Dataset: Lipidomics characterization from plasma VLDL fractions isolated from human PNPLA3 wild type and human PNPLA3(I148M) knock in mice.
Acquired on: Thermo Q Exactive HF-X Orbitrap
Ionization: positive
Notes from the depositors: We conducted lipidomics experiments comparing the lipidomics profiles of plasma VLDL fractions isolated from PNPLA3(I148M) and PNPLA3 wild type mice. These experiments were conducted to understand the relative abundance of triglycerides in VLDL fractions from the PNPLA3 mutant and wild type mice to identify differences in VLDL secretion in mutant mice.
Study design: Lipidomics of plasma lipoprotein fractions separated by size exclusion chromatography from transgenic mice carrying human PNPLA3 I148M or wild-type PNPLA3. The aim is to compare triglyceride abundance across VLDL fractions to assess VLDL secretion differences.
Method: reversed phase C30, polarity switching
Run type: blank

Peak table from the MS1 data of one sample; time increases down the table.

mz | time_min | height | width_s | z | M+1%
275.1612 | 25.37 | 2.7e5 | 20 | - | -
264.1814 | 25.37 | 2.7e5 | 11 | - | -
382.1825 | 25.39 | 5.4e5 | 6 | - | -
368.2036 | 25.39 | 5.1e5 | 5 | - | -
453.2197 | 25.39 | 5.0e5 | 7 | - | -
411.2100 | 25.39 | 4.5e5 | 4 | - | -
354.1880 | 25.39 | 4.2e5 | 7 | - | -
283.1511 | 25.39 | 3.9e5 | 8 | - | -
409.2306 | 25.39 | 3.8e5 | 6 | - | -
348.1774 | 25.39 | 3.8e5 | 3 | - | -
266.1235 | 25.39 | 3.7e5 | 10 | - | -
451.2028 | 25.39 | 3.7e5 | 5 | - | -
412.3182 | 25.39 | 3.3e5 | 9 | - | -
261.1709 | 25.39 | 3.2e5 | 7 | - | -
345.2396 | 25.39 | 3.1e5 | 10 | - | -
381.2359 | 25.39 | 3.1e5 | 5 | - | -
352.2088 | 25.39 | 3.0e5 | 10 | - | -
273.0854 | 25.39 | 3.0e5 | 11 | - | -
384.1987 | 25.39 | 3.0e5 | 7 | - | -
392.9936 | 25.39 | 2.7e5 | 7 | - | -
319.1876 | 25.39 | 2.7e5 | 6 | - | -
247.1916 | 25.39 | 2.6e5 | 6 | - | -
379.2201 | 25.40 | 5.7e5 | 7 | - | -
346.1617 | 25.40 | 2.4e5 | 5 | - | -
393.2358 | 25.40 | 2.2e5 | 8 | - | -
264.1449 | 25.40 | 2.0e5 | 5 | - | -
261.0656 | 25.42 | 5.2e5 | 13 | - | -
242.1723 | 25.42 | 3.5e5 | 7 | - | -
269.0645 | 25.42 | 3.3e5 | 7 | - | -
289.1147 | 25.42 | 3.3e5 | 6 | - | -
283.0801 | 25.42 | 3.1e5 | 5 | - | -
243.0193 | 25.42 | 3.0e5 | 11 | - | -
216.1455 | 25.43 | 3.0e5 | 18 | - | -
240.1820 | 25.43 | 2.7e5 | 22 | - | -
246.1277 | 25.43 | 2.2e5 | 21 | - | -
211.0921 | 25.45 | 4.9e5 | 16 | - | -
269.2333 | 25.45 | 4.4e5 | 10 | - | -
347.2301 | 25.45 | 3.6e5 | 7 | - | -
242.1974 | 25.45 | 3.3e5 | 11 | - | -
305.2080 | 25.45 | 2.6e5 | 12 | - | -
257.1969 | 25.45 | 2.1e5 | 7 | - | -
331.1124 | 25.45 | 1.5e5 | 11 | - | -
316.1506 | 25.45 | 1.5e5 | 17 | - | -
202.1914 | 25.46 | 4.1e5 | 15 | - | -
315.2752 | 25.46 | 1.9e5 | 6 | - | -
317.2445 | 25.46 | 1.8e5 | 8 | - | -
217.1658 | 25.46 | 1.7e5 | 17 | - | -
308.2071 | 25.46 | 1.6e5 | 14 | - | -
296.2074 | 25.46 | 1.6e5 | 7 | - | -
315.2390 | 25.46 | 1.4e5 | 6 | - | -
229.1658 | 25.48 | 4.6e5 | 31 | - | -
398.3024 | 25.48 | 3.6e5 | 10 | - | -
301.2232 | 25.48 | 3.6e5 | 9 | - | -
333.2143 | 25.48 | 2.5e5 | 6 | - | -
252.1088 | 25.48 | 1.4e5 | 13 | - | -
289.2020 | 25.48 | 1.4e5 | 9 | - | -
203.1390 | 25.48 | 1.3e5 | 37 | - | -
401.3020 | 25.49 | 2.2e5 | 13 | - | -
349.2708 | 25.49 | 2.1e5 | 12 | - | -
321.1780 | 25.51 | 1.7e5 | 14 | - | -
201.1710 | 25.51 | 1.4e5 | 11 | - | -
311.2554 | 25.51 | 1.4e5 | 11 | - | -
231.1814 | 25.51 | 1.3e5 | 10 | - | -
230.1611 | 25.51 | 1.3e5 | 21 | - | -
314.1525 | 25.53 | 2.8e5 | 12 | - | -
335.2550 | 25.54 | 4.7e5 | 18 | - | -
238.1295 | 25.54 | 1.4e5 | 10 | - | -
292.1513 | 25.57 | 3.4e5 | 14 | - | -
259.1875 | 25.57 | 2.2e5 | 11 | - | -
285.2033 | 25.59 | 1.4e5 | 24 | - | -
314.1933 | 25.60 | 1.4e5 | 21 | - | -
217.1406 | 25.60 | 1.3e5 | 8 | - | -
288.1777 | 25.62 | 3.1e5 | 21 | - | -
225.1839 | 25.63 | 2.2e5 | 13 | - | -
241.1222 | 25.65 | 1.7e5 | 24 | - | -
244.0856 | 25.70 | 1.7e5 | 20 | - | -
225.0549 | 25.73 | 1.5e5 | 25 | - | -
296.9705 | 25.79 | 2.7e5 | 34 | - | -
245.0542 | 25.79 | 2.7e5 | 34 | - | -
316.0014 | 25.79 | 2.7e5 | 24 | - | -
228.0735 | 25.79 | 1.9e5 | 29 | - | -
227.0904 | 25.80 | 2.0e5 | 25 | - | -
323.9314 | 25.80 | 1.8e5 | 43 | - | -
212.1200 | 25.86 | 2.2e5 | 22 | - | -
786.2027 | 26.01 | 1.5e5 | 6 | - | -
223.0699 | 26.05 | 3.9e5 | 41 | - | -
225.0653 | 26.06 | 1.7e5 | 37 | - | -
284.3309 | 27.37 | 1.6e5 | 35 | - | -
372.3470 | 27.67 | 1.7e5 | 38 | - | -
786.2029 | 27.90 | 1.4e5 | 5 | 1 | 44
